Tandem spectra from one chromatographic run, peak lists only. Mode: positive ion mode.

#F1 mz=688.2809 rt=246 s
(70.067, 5); (91.055, 6); (110.072, 9); (119.048, 6); (120.079, 11); (133.061, 12); (136.075, 100); (137.080, 6); (226.117, 6); (231.062, 5); (248.087, 13); (251.102, 7); (279.096, 9); (564.288, 7).

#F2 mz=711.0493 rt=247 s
(70.065, 51); (86.096, 33); (116.070, 39); (120.081, 63); (126.055, 38); (129.102, 54); (136.075, 100); (155.081, 33); (195.113, 62); (226.119, 43); (438.231, 90); (535.285, 56); (632.336, 48); (670.386, 47).

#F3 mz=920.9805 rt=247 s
(86.096, 24); (120.080, 16); (129.102, 64); (136.075, 30); (166.087, 17); (172.114, 42); (212.102, 16); (217.137, 100); (223.106, 15); (227.103, 15); (245.130, 20); (297.192, 19); (614.823, 23); (615.326, 17).

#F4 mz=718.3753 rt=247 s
(70.065, 29); (84.080, 22); (86.096, 36); (110.070, 19); (116.071, 21); (120.080, 37); (126.055, 19); (129.102, 41); (136.076, 100); (195.112, 22); (226.119, 21); (260.107, 19); (535.290, 18); (712.370, 18).

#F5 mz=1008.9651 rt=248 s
(86.095, 20); (129.102, 51); (136.075, 47); (172.115, 34); (204.087, 20); (212.103, 25); (217.136, 100); (226.117, 39); (227.104, 24); (233.132, 41); (245.130, 37); (297.195, 20); (341.182, 31); (355.159, 16).

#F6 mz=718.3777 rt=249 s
(70.065, 20); (84.081, 12); (86.096, 17); (110.070, 18); (116.070, 17); (120.080, 24); (126.054, 12); (129.102, 35); (133.086, 11); (136.076, 100); (137.078, 15); (195.113, 13); (226.118, 13); (260.105, 13).

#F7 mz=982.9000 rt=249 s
(133.060, 38); (136.075, 100); (217.133, 28); (226.122, 16); (231.061, 50); (248.088, 83); (249.160, 22); (251.105, 23); (277.150, 16); (279.096, 42); (411.151, 46); (412.157, 19); (524.234, 27); (580.238, 18).

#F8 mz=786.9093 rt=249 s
(84.081, 34); (86.096, 42); (120.080, 46); (129.102, 100); (136.075, 89); (166.087, 33); (169.097, 18); (172.115, 75); (212.103, 37); (217.137, 95); (223.107, 28); (226.117, 22); (230.114, 22); (297.192, 24).

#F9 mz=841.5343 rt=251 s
(70.065, 19); (84.044, 23); (86.096, 37); (101.071, 20); (110.072, 19); (120.080, 48); (129.102, 56); (136.075, 100); (212.103, 25); (217.137, 37); (229.153, 18); (401.241, 23); (496.310, 18); (613.388, 20).

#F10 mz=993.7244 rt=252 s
(70.065, 27); (101.071, 23); (136.076, 100); (166.086, 31); (226.118, 90); (227.103, 26); (267.134, 70); (292.130, 28); (355.160, 79); (389.181, 95); (517.237, 30); (565.295, 25); (614.293, 33); (728.363, 29).

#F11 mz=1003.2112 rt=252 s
(86.097, 30); (129.102, 50); (136.075, 89); (169.133, 31); (172.115, 31); (212.102, 29); (217.137, 100); (226.117, 46); (227.103, 33); (245.131, 33); (680.325, 49); (680.826, 34); (778.889, 31); (971.467, 32).

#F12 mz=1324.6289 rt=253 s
(226.120, 49); (267.134, 55); (355.162, 100); (389.182, 58); (565.296, 36); (728.356, 48); (778.386, 61); (778.883, 50); (955.966, 34); (1074.484, 69); (1075.490, 34); (1142.060, 44); (1142.563, 36); (1143.064, 37).

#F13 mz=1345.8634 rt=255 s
(101.071, 22); (136.075, 49); (166.086, 31); (211.144, 23); (226.118, 63); (265.118, 40); (267.134, 100); (292.128, 32); (355.162, 60); (389.179, 55); (430.193, 24); (614.291, 33); (1074.488, 46); (1345.858, 37).

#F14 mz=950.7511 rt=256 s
(116.070, 48); (120.081, 63); (195.113, 52); (430.244, 64); (438.233, 80); (458.236, 77); (535.285, 84); (536.288, 54); (557.306, 48); (632.336, 77); (729.387, 100); (730.394, 52); (940.516, 53); (941.010, 66).

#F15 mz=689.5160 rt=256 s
(70.065, 6); (86.096, 9); (110.070, 11); (120.080, 13); (129.102, 18); (133.060, 14); (136.075, 100); (137.078, 11); (173.128, 13); (213.049, 6); (217.134, 9); (248.089, 15); (251.104, 6); (473.263, 6).

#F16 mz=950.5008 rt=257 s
(116.070, 50); (136.076, 64); (195.113, 69); (226.119, 49); (318.143, 60); (420.225, 54); (430.246, 56); (438.234, 100); (458.238, 61); (535.287, 77); (557.303, 49); (632.338, 50); (729.387, 94); (730.390, 49).

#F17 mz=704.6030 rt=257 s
(87.055, 4); (91.054, 5); (110.071, 9); (119.049, 8); (133.061, 11); (136.075, 100); (137.079, 13); (202.082, 3); (231.062, 7); (231.122, 4); (248.087, 10); (251.104, 7); (279.095, 6); (411.151, 4).

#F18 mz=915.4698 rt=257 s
(120.081, 25); (129.102, 18); (136.075, 48); (229.154, 23); (284.196, 19); (454.262, 26); (472.273, 23); (549.338, 16); (567.347, 60); (585.357, 75); (586.359, 24); (666.415, 26); (684.426, 100); (685.425, 49).

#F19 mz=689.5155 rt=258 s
(86.095, 8); (91.053, 8); (110.071, 14); (119.048, 12); (120.081, 10); (129.102, 19); (133.061, 9); (136.075, 100); (137.079, 10); (173.128, 14); (186.124, 7); (217.134, 8); (248.088, 12); (279.095, 10).

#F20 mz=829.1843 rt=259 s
(86.096, 18); (87.056, 11); (110.072, 16); (120.080, 62); (129.101, 15); (136.075, 100); (155.080, 13); (195.112, 11); (212.102, 14); (279.132, 12); (376.185, 11); (473.245, 11); (667.341, 11); (714.378, 11).

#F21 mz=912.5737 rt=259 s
(86.095, 13); (110.071, 14); (120.080, 54); (129.102, 15); (130.064, 7); (136.075, 100); (137.079, 10); (159.091, 19); (201.122, 10); (212.102, 12); (733.370, 16); (733.872, 12); (789.912, 16); (790.412, 15).

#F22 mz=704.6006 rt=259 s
(86.096, 9); (91.054, 6); (110.071, 11); (119.048, 11); (120.079, 7); (129.102, 12); (133.060, 5); (136.075, 100); (137.079, 7); (159.091, 6); (201.126, 5); (233.091, 6); (248.089, 5); (279.097, 6).

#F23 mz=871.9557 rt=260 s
(86.096, 13); (110.071, 14); (120.080, 67); (121.084, 8); (129.101, 16); (136.075, 100); (137.078, 8); (159.089, 10); (201.122, 12); (212.103, 17); (278.113, 7); (297.192, 11); (512.211, 7); (756.383, 10).

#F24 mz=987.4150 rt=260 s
(86.096, 22); (110.071, 18); (120.080, 51); (129.102, 11); (136.075, 100); (137.078, 10); (201.122, 15); (212.103, 18); (278.112, 14); (297.192, 12); (512.207, 10); (643.299, 11); (756.384, 35); (967.478, 16).

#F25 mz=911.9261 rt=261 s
(86.096, 12); (110.071, 14); (120.080, 61); (129.102, 12); (136.076, 100); (159.092, 10); (201.123, 11); (212.103, 10); (226.120, 8); (355.160, 8); (733.369, 15); (733.871, 15); (789.911, 12); (790.415, 12).

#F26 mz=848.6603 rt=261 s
(86.096, 13); (110.071, 19); (120.080, 64); (129.101, 16); (136.075, 100); (137.078, 8); (159.091, 17); (187.107, 9); (201.122, 13); (212.103, 12); (733.372, 17); (733.872, 14); (789.912, 13); (790.413, 12).

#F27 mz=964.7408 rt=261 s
(86.096, 18); (110.071, 14); (120.080, 55); (129.101, 12); (130.065, 9); (136.075, 100); (159.091, 14); (201.123, 10); (212.103, 15); (733.371, 20); (733.875, 17); (789.913, 22); (790.417, 21); (790.916, 9).

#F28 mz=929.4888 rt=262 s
(86.096, 18); (110.071, 19); (119.049, 10); (120.081, 77); (129.102, 16); (136.075, 100); (159.090, 9); (201.123, 12); (212.103, 22); (278.115, 9); (297.190, 11); (643.300, 10); (696.370, 8); (756.390, 17).

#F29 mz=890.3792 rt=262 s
(86.096, 15); (110.071, 17); (120.080, 66); (129.102, 11); (136.075, 100); (137.078, 10); (159.091, 13); (201.122, 11); (212.102, 12); (278.112, 9); (733.372, 17); (733.872, 15); (789.912, 17); (790.414, 16).

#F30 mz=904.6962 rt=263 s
(86.096, 14); (110.071, 18); (120.080, 55); (129.102, 12); (130.064, 10); (136.075, 100); (137.079, 12); (159.091, 14); (201.122, 11); (212.102, 10); (733.370, 16); (733.871, 14); (789.912, 16); (790.414, 13).

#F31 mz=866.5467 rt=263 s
(86.096, 17); (110.071, 19); (120.080, 78); (129.101, 13); (136.075, 100); (137.078, 9); (201.123, 15); (212.103, 14); (278.111, 11); (297.192, 10); (512.206, 10); (530.218, 10); (643.300, 13); (756.385, 16).

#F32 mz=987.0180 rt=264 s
(70.065, 25); (86.095, 24); (120.081, 60); (136.075, 100); (155.081, 29); (195.112, 28); (226.118, 25); (438.234, 39); (535.284, 37); (605.302, 26); (614.331, 31); (632.336, 28); (729.391, 59); (756.382, 23).

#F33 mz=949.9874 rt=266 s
(86.096, 16); (110.071, 15); (120.080, 66); (129.102, 16); (136.075, 100); (159.091, 13); (201.123, 14); (212.101, 18); (278.113, 11); (733.373, 21); (733.871, 19); (789.914, 18); (790.412, 21); (790.915, 11).

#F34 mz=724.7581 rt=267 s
(70.065, 73); (120.080, 100); (126.054, 48); (155.081, 62); (195.112, 77); (226.118, 54); (323.171, 64); (438.232, 55); (573.790, 99); (574.293, 43); (678.858, 39); (714.378, 91); (714.878, 89); (715.379, 40).

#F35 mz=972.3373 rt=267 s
(120.080, 39); (126.054, 42); (195.112, 53); (302.149, 41); (323.170, 38); (438.233, 64); (535.286, 58); (632.336, 39); (714.376, 62); (714.878, 47); (729.389, 71); (875.457, 100); (875.959, 87); (876.458, 55).

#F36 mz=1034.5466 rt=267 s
(86.096, 20); (110.072, 12); (120.081, 50); (129.102, 13); (130.065, 15); (136.075, 100); (137.078, 14); (159.090, 15); (212.102, 14); (215.139, 30); (733.371, 14); (733.872, 13); (789.913, 20); (790.414, 17).

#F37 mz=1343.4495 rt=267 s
(310.175, 38); (438.232, 38); (535.285, 48); (536.289, 12); (614.327, 19); (632.337, 29); (729.388, 100); (730.390, 50); (876.455, 15); (1015.528, 19); (1016.036, 28); (1016.535, 13); (1306.194, 13); (1306.687, 19).

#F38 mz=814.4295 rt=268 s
(86.096, 22); (91.053, 9); (110.070, 23); (120.081, 83); (129.102, 13); (136.075, 100); (186.085, 9); (187.105, 9); (201.122, 14); (212.102, 18); (226.118, 10); (297.190, 9); (325.185, 9); (756.384, 10).

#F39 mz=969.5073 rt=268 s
(120.080, 46); (155.081, 45); (195.112, 54); (323.171, 45); (438.232, 90); (535.285, 87); (614.328, 50); (632.337, 55); (714.377, 54); (729.389, 100); (875.456, 85); (875.958, 83); (876.458, 60); (941.009, 44).

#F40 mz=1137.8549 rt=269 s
(120.080, 31); (136.076, 22); (226.116, 25); (323.172, 40); (341.181, 32); (438.233, 67); (439.236, 23); (535.287, 72); (614.326, 32); (632.337, 60); (729.387, 100); (730.393, 52); (1024.521, 29); (1025.528, 22).

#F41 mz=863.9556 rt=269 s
(86.096, 21); (120.081, 79); (136.075, 100); (155.081, 20); (195.111, 15); (212.103, 23); (302.149, 15); (323.170, 19); (376.185, 22); (473.240, 17); (667.340, 15); (696.368, 16); (714.375, 22); (714.877, 20).

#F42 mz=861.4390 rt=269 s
(70.064, 17); (86.097, 19); (110.071, 18); (120.080, 79); (136.075, 100); (155.080, 20); (195.112, 16); (201.124, 15); (212.102, 22); (297.193, 16); (302.150, 19); (323.169, 15); (714.374, 29); (714.874, 18).

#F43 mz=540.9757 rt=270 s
(80.052, 10); (89.060, 61); (102.068, 24); (110.070, 11); (124.080, 14); (133.085, 100); (134.087, 16); (144.076, 56); (166.088, 19); (177.111, 64); (188.101, 20); (199.090, 13); (221.139, 16); (393.207, 10).

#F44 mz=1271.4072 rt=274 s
(438.231, 42); (535.283, 58); (614.326, 24); (632.335, 35); (696.365, 67); (697.370, 26); (729.387, 100); (730.389, 45); (1018.528, 25); (1024.516, 30); (1121.246, 33); (1121.580, 65); (1121.916, 66); (1122.248, 45).

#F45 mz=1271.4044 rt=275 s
(438.231, 41); (535.283, 57); (632.335, 38); (696.363, 74); (697.371, 30); (729.385, 100); (730.389, 37); (1018.524, 24); (1024.517, 34); (1121.246, 30); (1121.579, 65); (1121.910, 58); (1122.245, 41); (1122.584, 26).

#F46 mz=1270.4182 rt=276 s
(195.112, 21); (438.231, 57); (535.283, 62); (536.285, 23); (614.325, 23); (632.334, 38); (696.365, 58); (697.368, 30); (729.385, 100); (730.389, 53); (1024.517, 26); (1121.580, 33); (1121.913, 41); (1122.247, 23).

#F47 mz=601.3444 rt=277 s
(73.027, 9); (89.059, 51); (102.067, 33); (124.078, 33); (131.070, 9); (133.085, 100); (136.073, 11); (144.076, 8); (146.091, 9); (155.097, 14); (166.088, 9); (177.110, 41); (221.137, 11); (393.206, 6).

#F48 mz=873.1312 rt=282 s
(86.095, 34); (110.071, 11); (119.048, 13); (120.081, 61); (121.083, 9); (129.102, 15); (136.076, 100); (199.178, 14); (201.124, 13); (212.101, 11); (227.174, 16); (343.162, 12); (455.224, 13); (456.242, 15).

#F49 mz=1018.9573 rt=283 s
(86.096, 22); (101.071, 8); (110.071, 11); (120.080, 44); (129.102, 18); (130.065, 11); (136.075, 100); (137.078, 10); (159.092, 17); (187.144, 19); (201.122, 8); (212.102, 10); (226.118, 11); (718.328, 8).

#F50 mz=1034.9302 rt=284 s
(70.065, 11); (86.096, 19); (110.071, 12); (120.081, 58); (129.102, 13); (130.065, 25); (136.075, 100); (156.080, 10); (159.091, 31); (187.144, 16); (226.119, 12); (257.091, 17); (274.118, 10); (612.788, 10).

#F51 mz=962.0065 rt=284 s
(86.097, 17); (110.071, 8); (120.080, 56); (121.083, 7); (129.102, 14); (130.065, 18); (136.075, 100); (137.078, 10); (159.091, 23); (201.124, 7); (212.102, 7); (226.120, 11); (257.091, 11); (274.118, 8).

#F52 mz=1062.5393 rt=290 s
(86.096, 32); (120.080, 100); (136.076, 62); (207.113, 26); (235.108, 39); (258.107, 30); (304.128, 27); (313.153, 63); (425.234, 32); (783.416, 37); (783.919, 38); (818.932, 26); (819.433, 28); (825.459, 28).

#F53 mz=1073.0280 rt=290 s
(86.097, 9); (120.080, 24); (130.063, 9); (135.001, 9); (136.074, 24); (159.091, 9); (201.120, 6); (226.117, 6); (257.091, 6); (274.117, 6); (313.155, 8); (400.182, 6); (783.915, 5); (1073.028, 100).

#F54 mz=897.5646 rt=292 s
(86.096, 15); (110.071, 11); (119.049, 8); (120.080, 64); (129.102, 12); (130.065, 14); (136.075, 100); (137.078, 10); (159.091, 19); (201.122, 9); (226.119, 9); (257.092, 9); (274.119, 8); (612.791, 9).

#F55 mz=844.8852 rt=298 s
(70.064, 8); (86.096, 16); (110.072, 10); (120.081, 60); (129.102, 13); (130.065, 14); (136.075, 100); (137.078, 8); (159.091, 19); (201.124, 9); (212.104, 8); (226.118, 6); (733.376, 7); (790.417, 5).

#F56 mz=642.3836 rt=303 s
(73.029, 9); (80.054, 17); (89.059, 55); (102.067, 45); (117.091, 15); (124.080, 48); (133.086, 100); (144.076, 19); (146.092, 22); (166.091, 17); (168.105, 11); (177.112, 40); (188.102, 14); (375.200, 10).

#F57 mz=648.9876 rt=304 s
(73.028, 16); (80.056, 13); (87.043, 12); (89.059, 62); (102.067, 25); (111.071, 11); (117.091, 12); (124.081, 34); (133.086, 100); (144.076, 19); (146.094, 12); (166.091, 12); (177.111, 57); (221.139, 19).

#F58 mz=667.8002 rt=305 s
(80.056, 15); (87.043, 18); (89.060, 72); (102.068, 20); (124.080, 19); (133.085, 100); (136.074, 9); (144.077, 14); (146.092, 12); (155.099, 10); (166.088, 22); (177.111, 55); (188.104, 11); (221.141, 11).

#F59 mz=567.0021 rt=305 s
(73.028, 22); (87.045, 19); (89.059, 74); (102.067, 42); (124.080, 45); (133.085, 100); (144.077, 26); (146.092, 23); (152.057, 11); (166.091, 14); (168.106, 17); (177.112, 43); (221.137, 12); (437.228, 12).

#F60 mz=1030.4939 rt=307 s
(70.063, 11); (84.080, 11); (86.095, 33); (110.070, 15); (120.080, 58); (129.101, 17); (130.065, 22); (136.075, 100); (159.090, 43); (212.102, 11); (226.118, 16); (246.122, 12); (257.090, 19); (274.116, 15).

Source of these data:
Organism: Homo sapiens
MS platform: maXis
Preparation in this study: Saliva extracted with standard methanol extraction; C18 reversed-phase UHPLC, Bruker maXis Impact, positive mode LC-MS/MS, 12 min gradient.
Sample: material: saliva; time: time point 4; method: Vials; extract: methanol
Project: SEED - Saliva Metabolomics
